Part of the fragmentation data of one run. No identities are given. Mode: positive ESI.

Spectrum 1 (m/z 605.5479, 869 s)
605.5903:247
605.5834:166
605.5764:247
605.5660:295
605.5590:752
605.5486:704
605.5347:999
605.5278:538
605.5208:291
605.4860:125
605.4513:166
605.4409:125
605.4235:125
605.4165:206
605.4026:125
605.3782:81

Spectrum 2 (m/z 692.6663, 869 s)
692.6700:999
692.6625:938
414.2524:122
413.2781:122
59.0637:122

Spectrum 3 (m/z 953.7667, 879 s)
953.8026:496
953.7938:496
953.7808:999
953.7633:713
953.7458:461
953.7328:356
953.7241:496
953.7153:426
953.7022:573
953.6935:678
953.6760:321
953.6630:678
953.6542:496
953.6411:461
953.6193:426
953.5975:461
953.5801:426

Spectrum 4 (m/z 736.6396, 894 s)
736.6326:999
701.5734:187
701.5659:141

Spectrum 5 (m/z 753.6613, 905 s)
753.6630:999
753.6514:932
59.0628:121

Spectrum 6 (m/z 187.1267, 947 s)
187.1303:714
187.1245:859
169.9664:999
169.9627:812
145.0987:238
145.0953:191
127.9576:332
104.9940:191
88.0227:145

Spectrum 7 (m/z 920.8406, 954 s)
920.8646:726
920.8517:793
920.8432:646
920.8346:999
920.8218:496
920.8003:206
920.7617:170
920.7103:203
920.7017:137
920.6931:203
920.6803:306
920.6717:203
920.6503:170
920.6374:203

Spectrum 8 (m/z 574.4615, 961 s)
574.4667:949
574.4566:999
557.4492:84
59.0681:171
59.0627:171

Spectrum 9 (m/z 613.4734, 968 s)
613.5157:400
613.5088:364
613.4948:681
613.4878:564
613.4808:482
613.4738:999
613.4633:564
613.3828:317
613.3618:235
613.3408:200
613.2463:200
613.1973:435
613.1904:599
613.1833:681
613.1763:764
613.1658:400
613.1589:364
613.1519:282

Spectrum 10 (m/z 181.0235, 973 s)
181.0249:999
181.0211:771
163.9926:337
140.0009:554
139.9942:554
139.9657:337
122.9788:554
122.9678:337
121.9656:217

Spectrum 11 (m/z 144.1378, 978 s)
144.1367:999
102.0939:250
102.0910:201
102.0853:98
84.0789:98
60.0536:201
60.0448:250
57.0333:49

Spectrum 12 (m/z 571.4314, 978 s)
571.4363:945
571.4229:999
562.9333:163

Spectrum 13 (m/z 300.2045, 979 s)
300.2079:445
300.2006:554
283.1830:445
283.1759:999
283.1687:777
199.1358:109
195.1228:109
177.1095:109
133.0856:168
89.0583:109
59.0617:109

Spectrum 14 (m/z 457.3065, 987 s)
457.3081:999
423.2564:72
399.2679:72
173.0302:72
59.0581:36

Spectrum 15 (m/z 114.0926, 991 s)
114.0938:466
114.0893:999
97.0597:32
96.0823:65
86.0729:32
84.0829:32
79.0521:32
72.0801:32
71.0915:32
69.0397:32
67.0583:32
67.0525:32
55.0588:32
55.0210:32

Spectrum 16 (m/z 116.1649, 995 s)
74.0996:999
72.0848:53

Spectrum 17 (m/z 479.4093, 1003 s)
479.4111:999
89.1181:196
88.1166:500
88.1126:695
59.0614:196

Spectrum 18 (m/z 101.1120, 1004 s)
101.1129:688
101.1100:999
84.0908:126
83.0858:218
83.0832:126
59.0746:84
59.0692:126
59.0605:218
59.0518:218
55.0609:126
55.0567:126

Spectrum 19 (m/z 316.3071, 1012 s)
316.3067:865
299.3011:743
299.2962:865
299.2913:999
299.2864:865
299.2815:622
281.2444:378
281.0478:244
272.0118:378

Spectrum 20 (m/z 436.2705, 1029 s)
436.2734:753
436.2646:999
419.3623:164
401.3435:164
401.1510:164
377.1203:164
350.9911:164
59.0658:164

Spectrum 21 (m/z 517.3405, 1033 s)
517.3438:999
459.3114:720
459.2993:884
459.2932:786
459.2872:606

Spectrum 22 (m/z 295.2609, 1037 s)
295.2646:999
295.2597:521
263.2404:171
263.2359:171
263.2290:171
245.2231:128
237.0201:85

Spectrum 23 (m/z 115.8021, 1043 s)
74.0986:999
72.0838:54

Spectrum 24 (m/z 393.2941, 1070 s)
393.2910:999
169.0334:252
168.0338:162
149.0167:162

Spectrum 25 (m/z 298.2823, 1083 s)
298.2818:999
281.2033:109
266.2534:277
265.2699:54
265.2492:54
264.1780:54
263.2029:54
263.1548:109
256.1721:109
248.2472:223
248.2405:168
150.1348:109
135.1207:109
59.0614:54

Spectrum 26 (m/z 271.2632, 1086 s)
271.2657:999
253.2137:82
193.1970:41
184.1135:41
178.0355:41
175.1478:41
170.1171:41
159.1507:41
159.1383:41
141.0945:41
57.0707:41
55.0649:41

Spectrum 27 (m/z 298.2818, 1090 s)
298.2847:999
298.2773:633
282.9336:51
282.0431:51
281.2440:51
281.1919:160
281.1753:51
266.2631:160
266.2539:314
253.9252:103
248.2432:211
200.1740:103

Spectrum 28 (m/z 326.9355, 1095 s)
251.0063:433
250.9974:999
174.9946:433
174.9909:565
174.9872:476
98.9845:217

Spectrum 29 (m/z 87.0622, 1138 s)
87.0629:999
70.0330:192
69.0761:403
59.0703:192
59.0637:192
59.0572:192
59.0518:384
59.0475:192

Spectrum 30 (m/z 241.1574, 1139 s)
241.1599:999
199.1819:322
181.9846:322
180.9815:484
157.1010:645

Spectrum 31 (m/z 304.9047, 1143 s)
304.9066:999
288.2145:384
288.1522:384
260.8997:384
244.9236:384
222.9626:384
146.9182:384
113.0636:768

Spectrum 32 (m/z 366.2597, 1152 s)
366.2599:999
279.0920:72
88.1154:739
88.1127:811

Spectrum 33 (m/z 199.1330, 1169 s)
158.0141:945
158.0087:999
158.0052:445
157.9750:168
157.9697:109
111.1148:168
98.9775:223
98.9719:223

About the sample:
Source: Homo sapiens
Preparation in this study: Plasma lipid extraction; UPLC (ACQUITY H-Class) coupled to TripleTOF 5600 mass spectrometer.
Study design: Plasma lipidomics of women with cervical intraepithelial neoplasia grades 1 and 2/3, cervical cancer, and healthy controls. The study asks how plasma lipids change along progression from normal to precancer to cancer.
Material: plasma
Dataset: Comparable plasma lipid changes in patients with high-grade cervical intraepithelial neoplasia and patients with cervical cancer
Tags: Cervical cancer, Lipid metabolism
